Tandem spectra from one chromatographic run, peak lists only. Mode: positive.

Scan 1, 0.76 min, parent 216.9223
188.094 | 100 / 188.106 | 83

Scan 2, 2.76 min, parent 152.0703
110.060 | 3 / 152.071 | 100

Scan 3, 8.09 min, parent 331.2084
229.182 | 1 / 331.209 | 100

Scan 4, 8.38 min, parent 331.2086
229.182 | 1 / 331.209 | 100

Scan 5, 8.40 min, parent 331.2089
229.183 | 1 / 331.209 | 100

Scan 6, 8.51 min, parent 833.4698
833.469 | 100

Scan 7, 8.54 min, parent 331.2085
330.200 | 1 / 330.242 | 11 /
331.208 | 100 / 331.242 | 5

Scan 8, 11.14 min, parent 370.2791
80.884 | 2 / 95.048 | 2 /
110.059 | 2 / 119.085 | 3 /
123.079 | 4 / 160.202 | 2 /
161.094 | 2 / 269.974 | 2 /
278.138 | 4 / 305.951 | 2 /
335.183 | 3 / 352.193 | 4 /
359.996 | 5 / 370.274 | 100

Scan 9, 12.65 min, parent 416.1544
371.139 | 100

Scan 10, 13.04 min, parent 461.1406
101.059 | 9 / 105.069 | 5 /
121.100 | 4 / 151.073 | 5 /
157.101 | 5 / 161.094 | 5 /
171.115 | 5 / 207.061 | 7 /
211.095 | 13 / 212.099 | 12 /
229.119 | 5 / 363.140 | 5 /
461.136 | 100

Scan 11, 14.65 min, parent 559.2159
69.070 | 7 / 87.044 | 2 /
133.028 | 8 / 149.023 | 100 /
150.026 | 8 / 175.039 | 5 /
177.054 | 3 / 189.054 | 8 /
193.049 | 56 / 194.052 | 5 /
199.075 | 21 / 200.078 | 3 /
217.085 | 24 / 218.089 | 3 /
255.086 | 13 / 261.112 | 9 /
281.101 | 12 / 341.065 | 35 /
342.068 | 7 / 359.075 | 13 /
360.079 | 3 / 385.091 | 33 /
386.094 | 8 / 429.117 | 24 /
430.120 | 6 / 473.143 | 7 /
474.147 | 2 / 541.243 | 4

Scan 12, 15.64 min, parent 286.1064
214.085 | 16 / 258.073 | 18 /
268.096 | 100

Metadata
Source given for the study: environmental samples
Instrument: Q Exactive
Preparation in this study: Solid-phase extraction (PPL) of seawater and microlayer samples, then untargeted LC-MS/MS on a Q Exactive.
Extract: solid-phase extraction (PPL)
Material: dissolved organic matter
Setting: seaspray mesocosm
Dataset: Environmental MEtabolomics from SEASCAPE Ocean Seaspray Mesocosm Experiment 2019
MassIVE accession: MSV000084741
